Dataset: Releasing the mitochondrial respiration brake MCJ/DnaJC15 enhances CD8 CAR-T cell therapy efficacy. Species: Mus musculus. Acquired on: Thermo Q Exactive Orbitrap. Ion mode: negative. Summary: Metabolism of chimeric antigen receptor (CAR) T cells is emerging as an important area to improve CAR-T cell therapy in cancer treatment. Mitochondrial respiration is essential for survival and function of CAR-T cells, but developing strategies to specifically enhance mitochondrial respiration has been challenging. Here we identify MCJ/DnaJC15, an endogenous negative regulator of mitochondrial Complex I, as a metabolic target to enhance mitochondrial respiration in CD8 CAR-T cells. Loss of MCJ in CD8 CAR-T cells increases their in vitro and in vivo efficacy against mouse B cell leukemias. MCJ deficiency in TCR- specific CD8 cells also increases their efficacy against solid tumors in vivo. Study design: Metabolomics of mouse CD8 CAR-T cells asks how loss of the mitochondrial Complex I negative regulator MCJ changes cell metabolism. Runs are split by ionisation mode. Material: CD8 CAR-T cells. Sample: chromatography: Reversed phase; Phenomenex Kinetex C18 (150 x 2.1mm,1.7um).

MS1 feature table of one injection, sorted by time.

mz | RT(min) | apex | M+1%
134.897 | 3.58 | 8.5e4 | -
572.328 | 3.58 | 5.4e4 | -
349.091 | 3.59 | 8.3e4 | -
342.178 | 3.59 | 3.9e5 | -
281.129 | 3.59 | 2.0e5 | -
514.359 | 3.59 | 7.9e4 | -
135.895 | 3.60 | 6.1e5 | -
516.956 | 3.60 | 2.1e5 | 22
344.175 | 3.60 | 1.9e5 | -
570.331 | 3.60 | 1.3e5 | -
219.088 | 3.60 | 5.1e4 | -
229.067 | 3.60 | 1.1e5 | -
243.046 | 3.60 | 5.3e4 | -
369.268 | 3.61 | 9.3e4 | -
348.203 | 3.61 | 6.4e4 | -
532.305 | 3.61 | 6.1e4 | -
585.360 | 3.61 | 5.7e4 | -
102.957 | 3.61 | 5.5e4 | -
345.168 | 3.61 | 9.2e4 | -
344.170 | 3.61 | 8.6e4 | -
680.550 | 3.61 | 6.6e4 | -
213.015 | 3.61 | 5.2e4 | -
114.936 | 3.63 | 8.0e4 | -
677.550 | 3.63 | 2.6e5 | 52
342.173 | 3.63 | 2.3e5 | -
70.946 | 3.64 | 2.0e5 | -
97.328 | 3.64 | 9.0e4 | -
352.206 | 3.64 | 8.4e4 | -
365.248 | 3.64 | 7.5e4 | -
523.377 | 3.64 | 5.4e4 | -
257.176 | 3.64 | 5.3e4 | -
417.172 | 3.64 | 5.2e4 | -
389.273 | 3.64 | 7.0e4 | -
299.259 | 3.64 | 5.5e4 | -
330.292 | 3.64 | 5.1e4 | -
653.459 | 3.65 | 2.0e5 | -
175.080 | 3.65 | 1.1e5 | -
369.268 | 3.65 | 8.0e4 | -
729.625 | 3.65 | 5.4e4 | -
774.537 | 3.65 | 1.0e5 | -
